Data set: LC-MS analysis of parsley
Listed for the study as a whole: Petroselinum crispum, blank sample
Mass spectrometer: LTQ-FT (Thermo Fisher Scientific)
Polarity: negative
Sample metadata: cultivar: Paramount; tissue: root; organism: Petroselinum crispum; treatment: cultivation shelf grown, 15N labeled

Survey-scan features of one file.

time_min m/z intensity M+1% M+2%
52.25 893.2988 2.3e4 52 19
52.29 787.2454 2.0e4 34 -
52.29 771.2501 1.2e4 34 -
52.33 413.1452 5.6e4 16 -
52.33 529.2373 2.2e4 28 -
52.33 771.2140 2.0e4 41 -
52.37 715.2923 3.9e4 25 -
52.37 853.1869 2.2e4 43 12
52.41 713.2766 2.0e4 34 11
52.41 825.1881 1.7e4 34 -
52.41 747.2146 1.3e4 35 -
52.41 583.1666 1.2e4 29 -
52.46 577.2868 2.8e4 29 -
52.50 1185.3834 2.9e4 66 30
52.50 607.2033 1.7e4 35 -
52.50 495.1870 1.4e4 - -
52.54 689.2423 2.0e4 27 -
52.58 695.1824 1.7e4 34 -
52.62 715.1876 3.7e4 38 7
52.62 937.3135 3.3e4 55 15
52.62 601.2139 2.9e4 35 -
52.62 685.3800 2.7e4 38 7
52.71 861.3094 1.2e4 44 -
52.75 847.2302 6.0e4 48 10
52.75 181.0714 1.9e4 - -
52.75 645.1822 1.9e4 64 -
52.75 833.2510 1.4e4 40 -
52.79 741.2393 2.0e4 40 -
52.83 427.1609 3.9e4 21 -
52.83 473.1663 3.9e4 20 -
52.83 471.1506 2.0e4 21 -
52.83 943.3090 1.8e4 49 15
52.83 599.1982 1.7e4 26 52
52.83 1117.5444 1.5e4 59 -
52.83 851.3135 1.5e4 49 -
52.83 653.2295 1.3e4 32 -
52.83 1163.5515 1.2e4 50 30
52.87 687.2299 1.7e4 25 11
52.95 971.4860 1.4e4 62 -
52.95 493.2289 1.3e4 27 -
52.99 641.1873 1.5e4 32 -
52.99 567.2294 1.2e4 27 -
53.03 755.2188 2.4e4 38 9
53.03 707.3487 2.3e4 39 -
53.07 719.2189 1.4e4 33 -
53.12 573.2553 4.4e4 25 -
53.12 485.2391 2.4e4 25 -
53.12 527.2499 2.1e4 24 -
53.20 1019.3042 4.6e4 49 19
53.20 663.1234 2.6e4 28 -
53.20 873.3140 1.2e4 37 -
53.23 539.1769 6.4e4 24 -
53.28 699.2973 2.5e4 36 -
53.32 633.1460 3.8e4 37 5
53.32 742.2643 2.5e4 - -
53.32 689.2459 2.0e4 27 -
53.36 907.3150 5.1e4 45 8
53.36 917.2512 2.7e4 47 13
53.36 665.2446 2.1e4 31 -
53.36 695.2894 1.2e4 27 -
53.40 963.2563 1.9e4 59 -
53.40 935.2974 1.7e4 55 -
53.40 941.4748 1.4e4 61 -
53.44 875.2884 6.7e4 44 -
53.44 583.2244 1.5e4 25 -
53.44 874.2918 1.3e4 - -
53.48 889.2916 6.4e4 46 13
53.48 499.2184 3.9e4 23 -
53.48 743.2187 3.7e4 35 10
53.48 585.1821 2.6e4 30 -
53.48 685.3800 1.8e4 39 -
53.48 493.2290 1.3e4 30 -
53.57 537.0918 1.7e4 22 -
53.61 181.0715 1.6e4 - -
53.69 569.2451 1.5e4 26 -
53.73 861.2614 3.3e4 50 14
53.80 861.3099 1.9e4 61 -
53.84 1117.4998 6.6e4 43 9
53.84 964.8370 2.9e4 - -
53.84 517.7200 2.9e4 - -
53.84 1180.5393 2.8e4 113 17
53.84 962.2554 2.8e4 - -
53.84 967.4321 2.2e4 - -
53.84 1120.6258 2.1e4 - -
53.84 561.1991 2.1e4 - -
53.84 1124.1288 2.1e4 - -
53.84 1117.8821 2.0e4 71 -
53.84 747.0945 2.0e4 - -
53.84 1118.2153 1.9e4 - -
53.84 1127.6534 1.8e4 - -
53.84 1217.4662 1.7e4 41 -
53.84 1122.3745 1.6e4 - -
53.84 1117.5880 1.5e4 41 -
53.84 614.1775 1.5e4 - -
53.84 1125.8883 1.2e4 - -
53.84 1118.4798 1.2e4 - -
53.84 690.9476 1.2e4 - -
53.84 883.3412 1.2e4 64 -
53.84 552.7615 1.2e4 - -
53.84 1216.4609 1.1e4 - -
53.87 1247.5847 6.5e4 70 29
53.87 581.2710 5.7e4 - -
53.87 843.1052 2.9e4 - -
53.87 1164.5074 2.7e4 - -
53.87 562.9559 2.7e4 - -
53.87 1153.5199 2.4e4 61 35
53.87 614.7450 2.4e4 - -
53.87 750.2113 2.2e4 - -
53.87 959.6883 2.2e4 - -
53.87 1182.5677 2.1e4 106 -
53.87 563.8386 2.0e4 - -
53.87 612.6506 2.0e4 - -
53.87 1251.5663 1.9e4 56 -
53.87 748.6496 1.9e4 - -
53.87 673.2259 1.8e4 - -
53.87 560.3247 1.7e4 - -
53.87 1185.5325 1.7e4 49 -
53.87 519.2150 1.6e4 69 -
53.87 675.7556 1.5e4 - -
53.87 677.0280 1.5e4 - -
53.87 562.0762 1.5e4 - -
53.87 520.7185 1.4e4 - -
53.87 1201.5058 1.4e4 55 -
53.87 520.3418 1.3e4 39 -
53.87 604.2741 1.3e4 65 -
53.87 674.4882 1.3e4 - -
53.87 846.0808 1.3e4 79 -
53.87 480.4936 1.2e4 - -
53.87 520.4673 1.2e4 66 -
53.87 841.1334 1.1e4 - -
53.91 961.3836 2.4e4 99 -
53.91 579.2296 1.8e4 26 -
53.91 614.1939 1.4e4 - -
53.91 690.9648 1.2e4 - -
53.95 707.3493 4.5e4 34 -
53.95 935.2983 1.6e4 - -
53.95 683.2895 1.2e4 - -
53.95 761.2298 1.2e4 40 -
53.99 875.2748 2.0e4 46 25
53.99 688.1824 1.3e4 87 -
54.03 625.2135 1.6e4 31 -
54.07 847.2823 1.5e4 51 14
54.07 755.2192 1.3e4 34 -
54.07 613.1903 1.1e4 - -
54.11 555.2445 4.6e4 26 -
54.11 1087.5344 3.1e4 52 19
54.11 873.2461 1.7e4 42 11
54.11 651.3227 1.2e4 - -
54.15 699.2649 1.4e4 36 -
54.15 577.2867 1.2e4 26 -
54.20 837.2610 3.2e4 43 12
54.28 649.2706 6.9e4 31 5
54.28 499.2184 2.2e4 26 -
54.53 577.1231 5.1e4 25 4
54.53 861.2607 2.7e4 46 15
54.57 743.2611 2.2e4 39 9
54.62 775.2874 1.7e4 28 -
54.66 865.2921 3.3e4 45 12
54.66 413.1040 2.9e4 17 -
54.74 565.1713 1.7e4 27 -
54.74 583.2243 1.4e4 27 -
54.74 597.2551 1.4e4 31 -
54.78 729.2371 1.3e4 - -
54.83 817.2695 4.2e4 39 -
54.87 875.2883 6.5e4 40 -
54.87 874.2914 1.2e4 - -
54.95 566.2325 1.4e4 - -
54.99 819.2856 2.4e4 34 7
54.99 919.3027 2.1e4 52 16
54.99 861.3091 1.2e4 47 -
55.12 1003.2515 4.6e4 54 17
55.12 603.2295 1.7e4 27 -
55.24 395.1379 1.5e4 16 -
55.28 715.2660 3.1e4 32 10
55.28 1057.5242 2.1e4 60 25
55.28 713.2764 1.4e4 38 -
55.37 829.2188 2.4e4 45 11
55.37 611.2602 2.0e4 31 -
55.54 1087.5338 1.3e4 51 -
55.58 711.2606 1.7e4 48 -
55.62 669.2184 2.1e4 30 -
55.67 651.2866 1.6e4 36 -
55.75 1109.3361 1.2e4 55 16
55.84 667.2709 3.1e4 32 7
55.84 489.2704 1.2e4 31 -
55.88 663.1230 3.9e4 28 6
55.96 687.2295 1.7e4 27 -
56.09 615.1717 1.8e4 31 -
56.09 800.2779 1.6e4 - -
56.09 641.2448 1.5e4 33 -
56.17 1088.0359 1.2e4 - -
56.34 741.2454 2.3e4 31 -
56.50 513.1401 1.6e4 24 -
56.54 1067.3569 1.6e4 59 24
56.74 955.9925 2.7e4 28 -
56.77 759.2563 3.6e4 40 10
56.85 181.0712 1.7e4 - -
57.02 415.1794 2.5e4 20 -
57.02 557.2602 1.5e4 27 -
57.06 743.2605 1.8e4 40 -
